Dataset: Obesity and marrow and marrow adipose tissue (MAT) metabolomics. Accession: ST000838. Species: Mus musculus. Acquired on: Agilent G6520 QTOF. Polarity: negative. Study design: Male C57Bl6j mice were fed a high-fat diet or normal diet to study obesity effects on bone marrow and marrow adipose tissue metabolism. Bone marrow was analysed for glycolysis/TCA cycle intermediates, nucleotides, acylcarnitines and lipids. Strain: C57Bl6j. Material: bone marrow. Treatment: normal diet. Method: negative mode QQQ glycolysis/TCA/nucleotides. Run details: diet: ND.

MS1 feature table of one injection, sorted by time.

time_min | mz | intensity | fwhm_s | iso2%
2.14 | 739.540 | 4.7e3 | 8 | -
2.14 | 738.542 | 4.2e3 | 8 | -
2.14 | 469.220 | 3.1e3 | 12 | -
2.14 | 425.184 | 2.0e3 | 12 | -
2.14 | 497.241 | 1.7e3 | 16 | -
2.14 | 830.590 | 1.7e3 | 12 | -
2.14 | 339.145 | 1.5e3 | 15 | -
2.14 | 485.230 | 1.5e3 | 5 | -
2.14 | 260.074 | 1.4e3 | 16 | -
2.14 | 393.168 | 1.3e3 | 4 | -
2.14 | 351.139 | 1.1e3 | 7 | -
2.14 | 553.295 | 1.1e3 | 9 | -
2.16 | 411.180 | 3.2e3 | 14 | -
2.16 | 353.142 | 3.0e3 | 9 | -
2.16 | 455.212 | 2.8e3 | 12 | -
2.16 | 467.211 | 2.7e3 | 14 | -
2.16 | 427.187 | 2.5e3 | 12 | -
2.16 | 397.173 | 2.4e3 | 11 | -
2.16 | 399.178 | 2.1e3 | 13 | -
2.16 | 439.207 | 1.9e3 | 4 | -
2.16 | 381.167 | 1.7e3 | 13 | -
2.16 | 395.173 | 1.6e3 | 15 | -
2.16 | 297.111 | 1.5e3 | 8 | -
2.16 | 371.152 | 1.4e3 | 12 | -
2.16 | 365.144 | 1.3e3 | 13 | -
2.16 | 583.289 | 1.2e3 | 9 | -
2.17 | 423.164 | 4.5e3 | 12 | -
2.17 | 355.150 | 2.8e3 | 13 | -
2.17 | 257.071 | 2.1e3 | 8 | -
2.17 | 383.160 | 1.9e3 | 10 | -
2.17 | 525.260 | 1.8e3 | 17 | -
2.17 | 529.263 | 1.6e3 | 10 | -
2.17 | 541.256 | 1.3e3 | 12 | -
2.17 | 481.224 | 1.3e3 | 25 | -
2.17 | 401.181 | 1.2e3 | 7 | -
2.17 | 264.052 | 1.1e3 | 11 | -
2.19 | 245.048 | 3.4e3 | 12 | -
2.19 | 353.140 | 3.1e3 | 10 | -
2.19 | 429.195 | 2.1e3 | 11 | -
2.19 | 293.062 | 2.0e3 | 12 | -
2.19 | 453.209 | 1.7e3 | 13 | -
2.19 | 527.257 | 1.7e3 | 11 | -
2.19 | 507.283 | 1.7e3 | 18 | -
2.19 | 199.040 | 1.2e3 | 10 | -
2.21 | 231.047 | 3.3e3 | 13 | -
2.21 | 265.045 | 2.9e3 | 15 | -
2.21 | 341.141 | 2.4e3 | 13 | -
2.21 | 471.226 | 2.0e3 | 9 | 69
2.21 | 485.222 | 1.9e3 | 10 | -
2.21 | 272.054 | 1.6e3 | 18 | -
2.21 | 543.264 | 1.4e3 | 11 | -
2.21 | 261.060 | 1.1e3 | 11 | -
2.22 | 217.040 | 2.6e3 | 12 | -
2.22 | 124.008 | 2.4e3 | 10 | -
2.22 | 441.197 | 1.9e3 | 8 | -
2.22 | 272.058 | 1.5e3 | 11 | -
2.22 | 295.092 | 1.4e3 | 7 | -
2.22 | 309.114 | 1.4e3 | 13 | -
2.24 | 302.068 | 4.1e3 | 12 | 48
2.24 | 275.056 | 3.6e3 | 15 | -
2.24 | 369.147 | 2.2e3 | 13 | -
2.24 | 415.190 | 1.8e3 | 8 | -
2.24 | 357.156 | 1.5e3 | 8 | -
2.26 | 247.042 | 3.0e3 | 12 | -
2.26 | 134.895 | 2.8e3 | 13 | -
2.26 | 119.037 | 1.3e3 | 26 | -
2.26 | 262.061 | 1.1e3 | 9 | -
2.27 | 507.291 | 2.2e3 | 8 | -
2.27 | 499.235 | 1.2e3 | 15 | -
2.27 | 333.069 | 1.2e3 | 14 | -
2.29 | 367.150 | 1.9e3 | 15 | -
2.29 | 297.115 | 1.6e3 | 8 | -
2.29 | 185.022 | 1.3e3 | 12 | -
2.31 | 233.156 | 4.8e3 | 5 | -
2.31 | 621.323 | 3.6e3 | 13 | 49
2.31 | 586.349 | 1.4e3 | 29 | -
2.31 | 443.194 | 1.3e3 | 11 | -
2.31 | 482.329 | 1.2e3 | 5 | -
2.31 | 955.976 | 1.1e3 | 11 | -
2.32 | 243.011 | 4.3e3 | 10 | -
2.32 | 334.059 | 3.4e3 | 15 | -
2.32 | 544.346 | 3.0e3 | 7 | -
2.32 | 523.283 | 3.0e3 | 14 | -
2.32 | 191.021 | 2.1e3 | 13 | -
2.32 | 261.137 | 1.8e3 | 20 | -
2.32 | 99.010 | 1.0e3 | 16 | -
2.34 | 542.344 | 4.8e3 | 7 | -
2.34 | 830.578 | 4.0e3 | 8 | 41
2.34 | 290.940 | 3.5e3 | 5 | -
2.34 | 829.574 | 3.5e3 | 6 | -
2.34 | 528.295 | 2.9e3 | 6 | -
2.34 | 173.010 | 2.4e3 | 15 | -
2.34 | 208.986 | 2.1e3 | 6 | -
2.34 | 57.035 | 1.3e3 | 18 | -
2.34 | 491.339 | 1.2e3 | 5 | -
2.34 | 585.431 | 1.1e3 | 4 | -
2.36 | 121.042 | 5.0e3 | 5 | -
2.36 | 687.543 | 3.3e3 | 9 | -
2.36 | 696.499 | 2.7e3 | 5 | -
2.36 | 758.538 | 2.6e3 | 5 | -
2.36 | 710.497 | 2.5e3 | 6 | -
2.36 | 697.496 | 2.5e3 | 6 | -
2.36 | 708.497 | 2.5e3 | 5 | -
2.36 | 732.515 | 2.2e3 | 5 | -
2.36 | 552.331 | 2.1e3 | 4 | -
2.36 | 303.232 | 1.4e3 | 6 | -
2.37 | 672.500 | 4.3e3 | 6 | -
2.37 | 801.563 | 3.3e3 | 6 | -
2.37 | 566.383 | 3.1e3 | 5 | -
2.37 | 674.513 | 3.0e3 | 6 | -
2.37 | 626.351 | 2.4e3 | 4 | -
2.37 | 686.499 | 2.3e3 | 6 | -
2.37 | 584.364 | 2.2e3 | 5 | -
2.37 | 785.519 | 2.1e3 | 6 | -
2.37 | 835.527 | 2.0e3 | 7 | -
2.37 | 433.239 | 1.9e3 | 4 | -
2.37 | 837.536 | 1.8e3 | 6 | -
2.39 | 685.496 | 1.5e3 | 4 | -
2.39 | 659.505 | 1.1e3 | 6 | -
2.41 | 356.106 | 4.0e3 | 6 | -
2.41 | 301.107 | 2.7e3 | 8 | -
2.41 | 296.085 | 2.6e3 | 7 | -
2.42 | 134.049 | 4.8e3 | 10 | -
2.42 | 632.495 | 1.7e3 | 7 | -
2.44 | 602.451 | 4.2e3 | 8 | -
2.44 | 227.070 | 1.2e3 | 14 | -
2.46 | 242.084 | 4.6e3 | 7 | -
2.46 | 459.296 | 2.4e3 | 8 | -
2.46 | 497.318 | 2.3e3 | 6 | -
2.46 | 302.072 | 1.6e3 | 7 | -
2.46 | 541.347 | 1.3e3 | 6 | -
2.46 | 596.475 | 1.0e3 | 7 | -
2.47 | 492.347 | 1.9e3 | 12 | -
2.47 | 585.359 | 1.6e3 | 8 | -
2.47 | 454.295 | 1.3e3 | 6 | -
2.47 | 226.084 | 1.2e3 | 33 | -
2.49 | 395.253 | 5.0e3 | 6 | -
2.49 | 601.366 | 4.9e3 | 7 | -
2.49 | 479.189 | 4.6e3 | 6 | -
2.49 | 590.450 | 3.7e3 | 7 | 13
2.49 | 645.393 | 1.9e3 | 7 | -
2.49 | 335.228 | 1.4e3 | 5 | -
2.49 | 495.157 | 1.4e3 | 4 | -
2.51 | 474.358 | 2.3e3 | 7 | -
2.52 | 721.506 | 3.9e3 | 7 | -
2.52 | 488.317 | 3.3e3 | 8 | -
2.52 | 719.491 | 2.4e3 | 9 | -
2.54 | 485.285 | 4.3e3 | 7 | 26
2.54 | 472.346 | 3.5e3 | 5 | -
2.54 | 411.245 | 1.8e3 | 6 | -
2.54 | 326.111 | 1.8e3 | 10 | -
2.54 | 446.333 | 1.7e3 | 5 | -
2.54 | 351.139 | 1.1e3 | 7 | -
2.56 | 504.311 | 3.6e3 | 9 | -
2.56 | 506.329 | 1.7e3 | 8 | -
2.56 | 540.267 | 1.4e3 | 6 | -
2.56 | 455.281 | 1.4e3 | 11 | -
2.56 | 669.494 | 1.3e3 | 10 | -
2.57 | 558.240 | 2.5e3 | 7 | -
2.57 | 395.390 | 2.4e3 | 7 | -
2.57 | 368.150 | 1.7e3 | 5 | -
2.57 | 494.250 | 1.6e3 | 11 | -
2.57 | 245.065 | 1.6e3 | 24 | -
2.59 | 383.352 | 2.6e3 | 5 | -
2.59 | 499.277 | 2.0e3 | 10 | -
2.59 | 536.252 | 1.9e3 | 10 | -
2.59 | 349.208 | 1.8e3 | 8 | -
2.59 | 534.247 | 1.2e3 | 8 | -
2.61 | 409.375 | 3.1e3 | 5 | -
2.61 | 59.015 | 2.9e3 | 32 | -
2.61 | 439.372 | 1.8e3 | 7 | -
2.61 | 384.147 | 1.8e3 | 9 | -
2.61 | 426.968 | 1.7e3 | 9 | -
2.61 | 627.453 | 1.0e3 | 8 | -
2.62 | 510.231 | 3.5e3 | 9 | -
2.62 | 393.376 | 3.4e3 | 8 | -
2.62 | 641.468 | 2.7e3 | 9 | 20
2.62 | 152.042 | 1.4e3 | 23 | -
2.62 | 416.288 | 1.1e3 | 7 | -
2.64 | 383.145 | 3.8e3 | 6 | -
2.64 | 391.358 | 3.7e3 | 8 | -
2.64 | 250.146 | 3.1e3 | 6 | -
2.64 | 200.057 | 2.8e3 | 26 | -
2.64 | 397.334 | 2.6e3 | 8 | -
2.64 | 411.348 | 2.3e3 | 5 | -
2.64 | 451.271 | 2.1e3 | 4 | -
2.64 | 385.142 | 1.8e3 | 6 | -
2.66 | 193.072 | 3.8e3 | 30 | -
2.66 | 434.242 | 2.8e3 | 5 | -
2.66 | 251.135 | 2.2e3 | 7 | -
2.66 | 183.015 | 1.8e3 | 10 | -
2.66 | 302.067 | 1.8e3 | 29 | -
2.66 | 736.520 | 1.1e3 | 7 | -
2.67 | 253.094 | 5.1e3 | 26 | -
2.67 | 110.030 | 3.2e3 | 19 | -
2.67 | 407.303 | 2.1e3 | 5 | -
2.67 | 351.326 | 2.0e3 | 7 | -
2.67 | 410.243 | 2.0e3 | 8 | -
2.67 | 540.276 | 1.7e3 | 7 | -
2.67 | 351.199 | 1.2e3 | 6 | -
2.67 | 401.315 | 1.2e3 | 7 | -
2.67 | 315.170 | 1.2e3 | 6 | -
2.69 | 387.329 | 3.8e3 | 7 | -
2.69 | 385.312 | 3.1e3 | 7 | -
2.69 | 423.382 | 1.5e3 | 7 | -
2.69 | 176.093 | 1.1e3 | 22 | -
2.70 | 307.161 | 4.2e3 | 8 | -
2.70 | 369.130 | 2.8e3 | 9 | -
2.70 | 370.284 | 2.5e3 | 9 | -
2.70 | 371.125 | 1.2e3 | 8 | -
2.72 | 499.367 | 4.8e3 | 10 | -
2.72 | 338.196 | 2.1e3 | 7 | -
2.72 | 913.581 | 1.7e3 | 8 | -
2.72 | 872.567 | 1.5e3 | 11 | -
2.74 | 911.566 | 3.1e3 | 9 | -
2.74 | 907.532 | 1.2e3 | 6 | -
2.74 | 172.959 | 1.2e3 | 33 | -
2.74 | 277.163 | 1.0e3 | 7 | -
2.75 | 368.264 | 3.0e3 | 10 | -
2.75 | 381.339 | 2.1e3 | 7 | -
2.75 | 867.541 | 1.1e3 | 12 | -
2.77 | 881.523 | 3.1e3 | 11 | -
2.77 | 843.542 | 2.7e3 | 11 | -
2.77 | 393.257 | 1.3e3 | 13 | -
2.77 | 354.308 | 1.2e3 | 7 | -
2.79 | 907.540 | 1.3e3 | 4 | -
2.79 | 109.041 | 1.2e3 | 17 | -
2.80 | 845.554 | 2.4e3 | 11 | -
2.80 | 847.565 | 1.2e3 | 10 | -
2.82 | 342.248 | 3.2e3 | 9 | -
2.82 | 380.256 | 1.6e3 | 10 | -
2.82 | 350.279 | 1.2e3 | 9 | -
2.82 | 326.113 | 1.1e3 | 6 | -
2.84 | 571.308 | 1.6e3 | 12 | -
2.84 | 171.104 | 1.3e3 | 14 | -
2.85 | 372.261 | 4.8e3 | 9 | -
2.85 | 400.345 | 3.7e3 | 11 | -
2.85 | 315.139 | 2.3e3 | 5 | -
2.85 | 477.344 | 1.8e3 | 9 | -
2.85 | 819.541 | 1.5e3 | 11 | -
2.85 | 334.211 | 1.4e3 | 7 | -
2.85 | 191.181 | 1.1e3 | 7 | -
2.87 | 379.253 | 4.8e3 | 10 | -
2.87 | 525.328 | 2.5e3 | 11 | -
2.87 | 352.287 | 2.2e3 | 11 | -
2.87 | 831.507 | 1.3e3 | 10 | -
2.87 | 655.529 | 1.0e3 | 9 | -
2.89 | 398.330 | 5.0e3 | 13 | -
2.89 | 399.328 | 2.2e3 | 7 | -
2.89 | 475.330 | 1.9e3 | 10 | -
2.89 | 547.307 | 1.5e3 | 5 | -
2.89 | 527.341 | 1.5e3 | 9 | -
2.89 | 259.244 | 1.5e3 | 10 | -
2.89 | 310.163 | 1.5e3 | 6 | -
2.89 | 480.302 | 1.4e3 | 11 | -
2.90 | 524.331 | 2.4e3 | 10 | -
2.90 | 326.276 | 2.1e3 | 6 | -
2.90 | 807.506 | 1.4e3 | 10 | -
2.90 | 526.341 | 1.3e3 | 6 | -
2.90 | 463.327 | 1.2e3 | 6 | -
2.92 | 374.153 | 1.6e3 | 10 | -
2.92 | 537.322 | 1.5e3 | 14 | -
2.92 | 495.126 | 1.1e3 | 5 | -
2.94 | 627.502 | 4.8e3 | 12 | 28
2.94 | 396.313 | 2.5e3 | 11 | -
2.94 | 700.529 | 1.3e3 | 19 | -
2.94 | 559.469 | 1.3e3 | 7 | -
2.95 | 295.141 | 3.0e3 | 9 | -
2.95 | 449.313 | 2.3e3 | 10 | -
2.95 | 523.306 | 2.3e3 | 12 | -
2.95 | 750.547 | 1.9e3 | 20 | -
2.95 | 461.312 | 1.8e3 | 9 | -
2.95 | 522.320 | 1.6e3 | 9 | -
2.95 | 726.547 | 1.5e3 | 21 | -
2.95 | 605.410 | 1.4e3 | 11 | -
2.95 | 515.298 | 1.3e3 | 11 | -
2.95 | 493.323 | 1.2e3 | 13 | -
2.95 | 724.527 | 1.1e3 | 21 | -
2.95 | 538.344 | 1.1e3 | 11 | -
2.95 | 374.283 | 1.0e3 | 5 | -
2.97 | 352.227 | 3.7e3 | 13 | -
2.97 | 371.265 | 3.5e3 | 14 | -
2.97 | 512.317 | 3.2e3 | 11 | -
2.97 | 535.307 | 3.1e3 | 12 | -
2.97 | 536.319 | 1.5e3 | 12 | -
2.97 | 261.056 | 1.3e3 | 17 | -
2.99 | 375.224 | 2.2e3 | 10 | -
2.99 | 459.297 | 1.7e3 | 12 | -
2.99 | 481.319 | 1.4e3 | 12 | -
2.99 | 467.312 | 1.4e3 | 10 | -
2.99 | 497.300 | 1.2e3 | 9 | -
2.99 | 613.238 | 1.0e3 | 9 | -
3.00 | 498.344 | 2.6e3 | 11 | -
3.00 | 395.244 | 2.3e3 | 5 | -
3.00 | 480.310 | 1.6e3 | 18 | -
3.00 | 567.251 | 1.4e3 | 9 | -
3.02 | 265.219 | 4.8e3 | 11 | -
3.02 | 624.433 | 1.3e3 | 12 | -
3.02 | 723.518 | 1.3e3 | 15 | -
3.02 | 403.196 | 1.1e3 | 5 | -
3.04 | 529.264 | 3.6e3 | 13 | -
3.04 | 435.298 | 2.4e3 | 14 | -
3.04 | 287.223 | 2.4e3 | 12 | -
3.04 | 370.297 | 2.2e3 | 13 | -
3.04 | 436.295 | 1.2e3 | 13 | -
3.04 | 500.284 | 1.2e3 | 18 | -
3.05 | 207.140 | 4.1e3 | 13 | -
3.05 | 349.208 | 3.7e3 | 9 | -
3.05 | 236.095 | 2.4e3 | 11 | -
3.05 | 530.280 | 1.1e3 | 16 | -
3.05 | 465.300 | 1.1e3 | 16 | -
3.05 | 145.052 | 1.0e3 | 6 | -
3.07 | 485.301 | 2.0e3 | 10 | -
3.09 | 449.154 | 3.7e3 | 14 | -
3.09 | 447.141 | 1.2e3 | 8 | -
3.09 | 433.308 | 1.2e3 | 8 | -
3.10 | 239.128 | 3.1e3 | 12 | -
3.10 | 363.254 | 3.1e3 | 30 | -
3.10 | 132.093 | 2.5e3 | 32 | -
3.10 | 481.265 | 2.4e3 | 12 | -
3.10 | 257.064 | 2.0e3 | 8 | -
3.10 | 237.189 | 1.5e3 | 4 | -
3.10 | 505.263 | 1.4e3 | 8 | -
3.10 | 364.254 | 1.4e3 | 5 | -
3.12 | 353.193 | 4.3e3 | 11 | -
3.12 | 247.171 | 2.8e3 | 12 | -
3.12 | 119.036 | 1.7e3 | 56 | -
3.12 | 403.202 | 1.4e3 | 24 | -
3.12 | 224.060 | 1.0e3 | 8 | -
3.14 | 397.210 | 1.8e3 | 16 | -
3.14 | 614.294 | 1.1e3 | 9 | -
3.15 | 571.273 | 3.4e3 | 14 | -
3.15 | 241.076 | 2.9e3 | 12 | -
3.15 | 172.996 | 2.8e3 | 7 | -
3.15 | 377.089 | 1.7e3 | 38 | -
3.15 | 573.288 | 1.5e3 | 7 | -
3.15 | 260.074 | 1.2e3 | 10 | -
3.15 | 418.117 | 1.1e3 | 26 | -
3.15 | 114.032 | 1.1e3 | 7 | -
3.17 | 272.061 | 2.5e3 | 6 | -
3.17 | 630.389 | 1.9e3 | 14 | -
3.19 | 318.101 | 1.1e3 | 10 | -
3.19 | 114.035 | 1.1e3 | 14 | -
3.20 | 245.046 | 2.9e3 | 33 | -
3.20 | 371.203 | 2.4e3 | 13 | -
3.20 | 214.190 | 2.0e3 | 14 | -
3.20 | 228.965 | 1.6e3 | 11 | -
3.20 | 547.277 | 1.5e3 | 19 | -
3.20 | 211.171 | 1.3e3 | 15 | -
3.20 | 235.170 | 1.3e3 | 8 | -
3.20 | 573.292 | 1.2e3 | 17 | -
3.20 | 364.262 | 1.0e3 | 6 | -
3.22 | 247.043 | 4.2e3 | 32 | -
3.22 | 286.042 | 3.4e3 | 18 | -
3.22 | 395.121 | 1.3e3 | 26 | -
3.22 | 399.225 | 1.2e3 | 10 | -
3.22 | 521.171 | 1.1e3 | 18 | -
3.24 | 226.969 | 3.4e3 | 24 | -
3.24 | 305.245 | 2.2e3 | 13 | -
3.24 | 274.056 | 1.7e3 | 25 | -
3.24 | 288.042 | 1.6e3 | 22 | -
3.24 | 521.165 | 1.4e3 | 12 | -
3.24 | 139.036 | 1.2e3 | 15 | -
3.25 | 272.057 | 2.7e3 | 11 | -
3.27 | 217.036 | 3.9e3 | 34 | -
3.27 | 275.057 | 3.8e3 | 42 | -
3.27 | 291.195 | 3.0e3 | 31 | -
3.27 | 493.150 | 2.6e3 | 58 | -
3.27 | 515.133 | 2.0e3 | 26 | -
3.27 | 334.210 | 1.8e3 | 10 | -
3.27 | 427.168 | 1.4e3 | 16 | -
3.27 | 411.222 | 1.4e3 | 7 | -
3.27 | 709.246 | 1.3e3 | 21 | -
3.27 | 361.009 | 1.2e3 | 26 | -
3.29 | 249.031 | 1.6e3 | 12 | -
3.29 | 433.333 | 1.2e3 | 9 | -
3.30 | 377.235 | 4.0e3 | 48 | -
3.30 | 166.031 | 2.4e3 | 34 | -
3.30 | 495.143 | 2.1e3 | 55 | -
3.30 | 373.209 | 1.9e3 | 9 | -
3.30 | 300.093 | 1.8e3 | 16 | -
3.30 | 278.208 | 1.0e3 | 6 | -
3.32 | 708.244 | 3.0e3 | 55 | -
3.32 | 185.155 | 2.4e3 | 24 | -
3.32 | 689.263 | 2.3e3 | 49 | -
3.32 | 325.193 | 1.8e3 | 16 | -
3.32 | 353.203 | 1.7e3 | 4 | -
3.32 | 244.138 | 1.3e3 | 20 | -
3.33 | 215.166 | 2.6e3 | 22 | -
3.33 | 399.104 | 2.2e3 | 22 | -
3.33 | 221.153 | 1.7e3 | 9 | -
3.33 | 379.244 | 1.6e3 | 11 | -
3.33 | 100.004 | 1.3e3 | 47 | -
3.33 | 205.988 | 1.2e3 | 51 | -
3.33 | 413.213 | 1.1e3 | 16 | -
3.35 | 141.016 | 1.5e3 | 70 | -
3.35 | 341.215 | 1.1e3 | 6 | -
3.37 | 265.063 | 4.6e3 | 66 | -
3.37 | 347.204 | 2.0e3 | 13 | -
3.37 | 725.239 | 2.0e3 | 51 | -
